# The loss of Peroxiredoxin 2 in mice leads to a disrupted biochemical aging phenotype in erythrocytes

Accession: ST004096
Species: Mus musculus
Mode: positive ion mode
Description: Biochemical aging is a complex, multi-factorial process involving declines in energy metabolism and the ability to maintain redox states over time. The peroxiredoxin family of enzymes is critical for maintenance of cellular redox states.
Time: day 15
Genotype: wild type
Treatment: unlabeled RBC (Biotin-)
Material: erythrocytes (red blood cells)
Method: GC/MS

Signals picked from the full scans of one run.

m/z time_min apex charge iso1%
97.0 17.46 8.3e4 - -
131.5 17.46 6.5e4 - -
475.3 17.46 6.0e4 - -
162.9 17.47 7.2e4 - -
145.7 17.47 6.4e4 - -
205.9 17.47 2.0e5 - -
356.1 17.47 7.7e4 - -
327.0 17.47 1.6e5 - -
280.1 17.47 8.7e4 - -
267.7 17.47 7.8e4 - -
204.3 17.47 7.5e4 - -
239.1 17.47 7.2e4 - -
132.8 17.48 1.8e5 - -
342.1 17.48 2.1e5 - -
146.1 17.49 8.3e4 - -
279.2 17.49 8.0e4 - -
190.1 17.49 7.7e4 - -
266.0 17.49 7.0e4 - -
146.7 17.49 2.6e5 - -
340.0 17.49 7.8e4 - -
115.1 17.49 7.7e4 - -
87.1 17.49 7.4e4 - -
279.8 17.49 6.3e4 - -
203.2 17.50 8.6e4 - -
95.4 17.50 7.9e4 - -
57.0 17.50 6.7e4 - -
285.1 17.50 6.3e4 - -
118.8 17.50 8.5e4 - -
400.9 17.50 6.1e4 - -
329.0 17.51 6.6e4 - -
416.1 17.51 6.3e4 - -
206.2 17.51 2.4e5 - -
132.2 17.51 6.3e4 - -
192.1 17.51 1.4e5 - -
415.0 17.51 1.1e5 - -
59.0 17.51 9.2e4 - -
324.5 17.51 6.3e4 - -
280.2 17.53 1.3e5 - -
431.2 17.53 7.0e4 - -
190.6 17.53 1.5e5 - -
266.1 17.53 6.9e4 - -
265.7 17.54 7.1e4 - -
205.2 17.54 1.9e5 - -
96.4 17.54 1.5e5 - -
253.1 17.54 7.1e4 - -
401.1 17.55 7.2e4 - -
103.0 17.55 6.5e4 - -
96.9 17.55 6.8e4 - -
163.1 17.55 6.7e4 - -
57.2 17.55 6.5e4 - -
95.3 17.55 6.3e4 - -
430.2 17.56 7.8e4 - -
97.2 17.56 6.4e4 - -
189.2 17.56 6.1e4 - -
221.2 17.56 1.6e5 - -
204.7 17.56 9.8e4 - -
398.9 17.56 6.2e4 - -
343.1 17.57 1.1e5 - -
220.9 17.57 1.2e5 - -
339.8 17.57 7.9e4 - -
239.1 17.57 7.5e4 - -
59.3 17.57 7.1e4 - -
401.0 17.58 7.1e4 - -
249.1 17.59 7.9e4 - -
134.1 17.59 6.2e4 - -
96.3 17.59 1.6e5 - -
148.1 17.59 1.5e5 - -
340.5 17.59 1.5e5 - -
177.1 17.59 1.0e5 - -
194.1 17.59 6.9e4 - -
197.2 17.60 1.1e5 - -
204.2 17.60 8.6e4 - -
132.8 17.61 1.5e5 - -
326.1 17.61 1.1e5 - -
203.8 17.61 6.8e4 - -
205.5 17.61 1.3e5 - -
356.1 17.61 7.2e4 1 37
401.1 17.61 7.0e4 - -
72.4 17.62 2.2e5 - -
96.7 17.62 8.2e4 - -
343.7 17.62 6.2e4 - -
210.1 17.62 7.6e4 - -
190.3 17.63 7.1e4 - -
222.2 17.63 6.8e4 - -
284.1 17.64 7.2e4 - -
71.2 17.64 7.2e4 - -
268.2 17.64 7.4e4 - -
311.0 17.64 6.6e4 - -
265.9 17.64 6.2e4 - -
114.9 17.64 6.1e4 - -
355.3 17.65 1.2e5 - -
146.5 17.65 1.2e5 - -
145.9 17.65 7.7e4 - -
72.3 17.66 1.7e5 - -
324.7 17.66 9.0e4 - -
399.0 17.66 6.3e4 - -
326.7 17.66 9.6e4 - -
220.1 17.66 6.1e4 - -
205.8 17.67 1.6e5 - -
431.2 17.67 6.5e4 - -
414.6 17.67 6.1e4 - -
148.5 17.67 8.5e4 - -
119.3 17.67 7.5e4 - -
284.2 17.67 7.8e4 - -
55.1 17.68 1.0e5 - -
197.2 17.68 6.5e4 - -
416.2 17.68 7.1e4 - -
222.1 17.68 6.0e4 - -
428.7 17.69 6.8e4 - -
77.1 17.69 7.3e4 - -
96.0 17.70 2.0e5 - -
325.1 17.70 1.9e5 - -
328.2 17.70 6.3e4 - -
204.7 17.70 7.3e4 - -
205.2 17.71 1.5e5 - -
95.3 17.71 6.9e4 - -
55.3 17.71 6.5e4 - -
97.0 17.71 6.3e4 - -
355.1 17.71 1.7e5 - -
149.2 17.71 8.6e4 - -
429.1 17.72 1.9e5 - -
264.7 17.72 6.2e4 - -
146.2 17.72 1.1e5 - -
131.1 17.72 6.5e4 - -
78.0 17.72 6.2e4 - -
340.5 17.72 9.4e4 - -
313.2 17.72 6.4e4 - -
204.2 17.72 6.2e4 - -
179.2 17.72 6.2e4 - -
91.1 17.73 6.0e4 - -
221.1 17.73 1.5e5 - -
280.3 17.73 1.3e5 - -
248.9 17.73 8.1e4 - -
251.2 17.73 6.5e4 - -
59.2 17.74 7.0e4 - -
72.3 17.74 2.5e5 - -
326.1 17.74 9.4e4 - -
356.1 17.74 6.4e4 - -
103.0 17.75 6.2e4 - -
269.2 17.75 6.8e4 - -
415.1 17.76 9.3e4 - -
250.0 17.76 6.1e4 - -
340.0 17.76 6.0e4 - -
203.3 17.76 8.6e4 - -
163.0 17.76 7.6e4 - -
96.9 17.76 6.6e4 - -
220.8 17.77 1.3e5 - -
192.0 17.77 1.1e5 - -
194.1 17.77 8.1e4 - -
416.1 17.77 6.3e4 - -
205.8 17.77 2.8e5 - -
251.1 17.77 8.4e4 - -
549.4 17.77 6.1e4 - -
313.1 17.77 6.0e4 - -
132.2 17.78 7.6e4 - -
328.1 17.79 6.6e4 - -
431.0 17.79 1.2e5 - -
195.1 17.79 9.0e4 - -
279.9 17.80 9.8e4 - -
57.2 17.80 8.3e4 - -
284.1 17.80 6.5e4 - -
96.1 17.81 1.7e5 - -
135.1 17.81 1.1e5 - -
59.1 17.81 8.5e4 - -
266.4 17.81 6.2e4 - -
72.3 17.81 1.9e5 - -
268.2 17.81 9.4e4 1 31
134.2 17.81 7.5e4 - -
430.1 17.81 9.4e4 - -
117.1 17.81 6.2e4 - -
132.6 17.82 1.0e5 - -
357.1 17.82 6.2e4 - -
253.0 17.83 7.7e4 - -
279.7 17.83 7.6e4 - -
115.0 17.84 7.5e4 - -
96.7 17.84 7.7e4 - -
77.1 17.84 9.9e4 - -
267.9 17.84 8.2e4 - -
204.9 17.85 2.0e5 - -
103.1 17.85 1.2e5 - -
354.7 17.85 8.2e4 - -
149.1 17.86 8.8e4 - -
78.1 17.86 7.1e4 - -
339.2 17.86 6.7e4 - -
55.0 17.86 6.5e4 - -
131.2 17.86 7.2e4 - -
268.4 17.87 7.5e4 - -
326.6 17.88 1.0e5 - -
197.2 17.88 7.7e4 - -
177.0 17.88 1.1e5 - -
146.4 17.89 1.4e5 - -
69.3 17.89 6.2e4 - -
327.4 17.89 1.0e5 - -
190.2 17.89 7.4e4 - -
251.0 17.89 7.4e4 - -
97.0 17.90 9.3e4 - -
219.2 17.90 6.2e4 - -
205.2 17.90 1.3e5 - -
204.2 17.91 6.1e4 - -
264.6 17.91 6.0e4 - -
